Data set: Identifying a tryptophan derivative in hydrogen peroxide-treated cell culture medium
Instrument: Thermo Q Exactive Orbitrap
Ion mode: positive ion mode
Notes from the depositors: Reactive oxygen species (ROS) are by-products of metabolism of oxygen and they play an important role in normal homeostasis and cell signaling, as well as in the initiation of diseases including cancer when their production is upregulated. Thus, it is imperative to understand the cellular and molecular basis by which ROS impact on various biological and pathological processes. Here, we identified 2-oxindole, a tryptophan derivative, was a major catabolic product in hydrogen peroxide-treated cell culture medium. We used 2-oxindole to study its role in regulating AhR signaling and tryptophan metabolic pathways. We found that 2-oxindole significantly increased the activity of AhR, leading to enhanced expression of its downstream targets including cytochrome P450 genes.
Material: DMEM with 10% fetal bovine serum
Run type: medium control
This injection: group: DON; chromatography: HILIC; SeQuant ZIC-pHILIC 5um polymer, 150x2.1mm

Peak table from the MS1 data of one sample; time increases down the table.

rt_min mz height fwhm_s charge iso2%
14.62 144.9819 2.8e6 750 1 45
14.68 104.1073 4.8e6 24 1 -
15.04 165.0877 1.0e6 94 - -
15.07 156.0765 1.4e6 101 - -
15.14 104.0709 6.9e5 239 - -
15.51 100.1124 2.0e6 47 1 -
15.97 203.1499 6.1e5 21 - -
17.27 133.0970 7.4e6 35 1 2
17.27 116.0707 5.6e6 33 1 -
17.27 115.0868 1.3e6 32 - -
17.87 161.1281 2.3e6 24 1 -
17.99 246.1806 2.4e6 22 1 -
18.01 164.0665 8.2e5 554 - -
18.35 234.0763 6.5e5 107 1 -
18.54 84.0813 1.1e6 7 - -
18.73 74.0970 1.3e6 136 - -
18.82 358.1992 1.2e6 29 1 -
18.84 147.1124 4.4e7 28 1 -
18.84 130.0861 1.5e7 28 1 -
18.84 169.0943 1.8e6 29 - -
18.84 191.1020 1.2e6 25 1 -
18.84 129.1022 6.3e5 25 1 -
18.86 84.0812 3.7e6 19 1 -
18.95 155.1265 8.5e6 29 1 -
18.95 137.1032 2.3e6 28 - -
18.95 90.0950 1.1e6 29 - -
19.80 175.0763 7.3e5 7 - -
19.82 175.1598 6.8e5 8 - -
19.86 175.1184 6.9e7 39 1 -
19.86 176.1158 8.9e5 37 - -
19.97 175.1611 7.4e5 16 - -
19.99 185.1267 3.6e7 38 1 -
19.99 184.1236 1.5e6 35 - -
19.99 130.0974 7.6e5 41 - -
20.04 175.0761 6.9e5 18 1 -
20.14 123.0403 1.6e6 553 - -
20.48 139.0176 1.4e6 554 - -
20.48 97.9917 7.4e5 550 - -
21.03 74.0970 1.2e6 177 - -
23.11 143.0394 6.2e5 194 1 -
23.13 234.0765 8.9e5 200 - -
24.20 128.9265 2.4e6 8 - -
24.27 128.9797 2.6e6 8 - -
24.40 168.9851 5.5e5 39 - -
24.44 128.8733 1.0e6 27 - -
24.44 234.9819 5.8e5 45 - -
24.47 274.9092 4.0e7 48 1 1
24.47 340.8809 2.0e7 48 - -
24.47 380.8990 1.6e7 48 1 2
24.47 380.8734 1.1e7 47 1 2
24.47 212.9352 5.8e6 51 1 -
24.47 358.9172 5.0e6 51 1 -
24.47 208.9379 5.0e6 53 1 -
24.47 570.8457 4.9e6 43 1 3
24.47 486.8375 4.1e6 40 - -
24.47 884.7922 3.6e6 38 - -
24.47 552.8091 3.5e6 38 - -
24.47 654.8278 3.3e6 42 1 -
24.47 592.8275 1.9e6 40 - -
24.47 968.7741 1.8e6 38 - -
24.47 314.9016 1.7e6 47 - -
24.47 862.8104 1.7e6 37 - -
24.47 738.8102 1.7e6 42 1 6
24.47 822.7921 1.5e6 37 - -
24.47 747.8282 1.4e6 42 - -
24.47 636.7913 1.3e6 40 - -
24.47 685.8280 1.3e6 40 - -
24.47 769.8099 1.2e6 38 1 -
24.47 592.8018 1.2e6 40 - -
24.47 698.7915 1.1e6 40 1 -
24.47 643.8369 1.1e6 45 1 -
24.47 853.7923 1.0e6 38 - -
24.47 420.8657 1.0e6 43 - -
24.47 358.8913 9.0e5 45 - -
24.47 937.7741 7.9e5 34 1 -
24.47 129.0325 7.4e5 29 - -
24.47 720.7735 7.0e5 40 1 -
24.47 559.8547 6.9e5 47 - -
24.47 612.8368 6.3e5 42 1 -
24.47 465.8848 5.7e5 44 - -
24.47 236.9211 5.6e5 51 - -
24.47 804.7556 5.6e5 32 - -
24.50 128.9266 3.4e6 10 - -
24.50 906.7741 1.1e6 38 1 -
24.50 873.8010 9.6e5 28 - -
24.50 354.8940 6.8e5 45 - -
24.50 319.9023 6.1e5 50 - -
24.54 105.0426 2.2e6 32 1 -
24.54 234.8525 6.2e5 30 - -
24.54 168.9055 5.6e5 12 - -
24.57 106.9718 4.0e6 54 - -
24.57 274.9349 3.4e6 54 - -
24.57 979.7649 5.9e5 34 - -
24.57 665.8189 5.4e5 38 - -
24.61 128.9533 2.7e8 53 1 1
24.61 234.9170 6.6e7 51 1 -
24.61 168.9455 5.3e7 54 - -
24.61 318.8991 2.3e7 48 - -
24.61 296.9172 2.3e7 51 1 2
24.61 526.8818 1.3e7 47 1 3
24.61 402.8812 1.1e7 47 1 2
24.61 464.8816 9.7e6 47 - -
24.61 548.8637 9.5e6 45 1 3
24.61 486.8633 7.8e6 43 1 -
24.61 446.8450 7.7e6 43 1 2
24.61 632.8460 7.5e6 45 1 5
24.61 716.8281 6.5e6 42 1 -
24.61 424.8630 6.1e6 43 1 -
24.61 610.8641 5.9e6 45 1 -
24.61 694.8463 5.1e6 43 1 5
24.61 800.8102 4.7e6 40 1 5
24.61 252.9275 4.6e6 49 1 -
24.61 778.8284 3.5e6 40 1 6
24.61 442.8996 3.0e6 49 - -
24.61 758.8190 2.0e6 38 - -
24.61 674.8370 1.9e6 42 1 -
24.61 842.8013 1.8e6 37 1 -
24.61 676.8097 1.8e6 40 1 -
24.61 530.8273 1.8e6 42 - -
24.61 946.7925 1.5e6 38 1 -
24.61 663.8460 1.5e6 47 - -
24.61 926.7830 1.4e6 34 1 -
24.61 727.8189 1.3e6 34 - -
24.61 789.8193 1.2e6 40 1 -
24.61 831.8100 1.1e6 38 - -
24.61 590.8548 1.0e6 49 1 -
24.61 915.7925 8.4e5 37 1 -
24.61 957.7832 6.6e5 37 - -
24.61 760.7918 6.3e5 40 - -
24.61 780.8014 6.1e5 28 - -
24.61 782.7741 6.0e5 37 - -
24.64 128.9796 3.3e6 10 1 -
24.64 811.8012 1.1e6 34 1 -
24.64 621.8549 1.1e6 47 1 -
24.64 601.8458 9.4e5 45 - -
24.64 169.9796 6.9e5 47 - -
24.68 508.8454 2.6e6 45 - -
24.68 614.8097 1.6e6 40 - -
24.68 705.8370 1.5e6 43 - -
24.68 658.7732 1.2e6 40 1 -
24.68 895.7828 9.0e5 38 1 -
24.68 341.8842 6.3e5 47 - -
24.71 128.9263 3.2e6 14 - -
24.71 696.8187 6.6e5 40 1 -
24.75 128.9800 3.2e6 21 1 -
24.75 579.8638 7.1e5 49 - -
24.81 128.9269 3.0e6 21 - -
24.95 128.9806 1.3e6 10 - -
24.99 128.9799 2.3e6 10 - -
25.01 128.9265 1.6e6 11 - -
25.09 234.0763 6.9e5 32 - -
25.29 184.9196 5.5e5 12 - -
25.32 144.9272 4.0e6 16 1 7
25.37 200.8933 5.5e5 15 - -
25.45 78.9562 2.5e6 35 - -
25.52 160.9010 7.5e6 29 1 15
25.54 216.8672 8.7e5 23 - -
25.56 176.8749 1.5e7 21 - -
25.56 178.8729 3.4e6 21 - -
25.56 250.0503 1.9e6 50 1 -
25.56 276.8307 7.7e5 17 1 23
25.56 298.8126 5.7e5 23 1 22
25.58 94.9300 1.4e7 24 - -
25.58 96.9281 2.2e6 24 - -
25.58 232.8411 5.5e5 17 - -
25.61 138.9192 5.6e5 26 - -
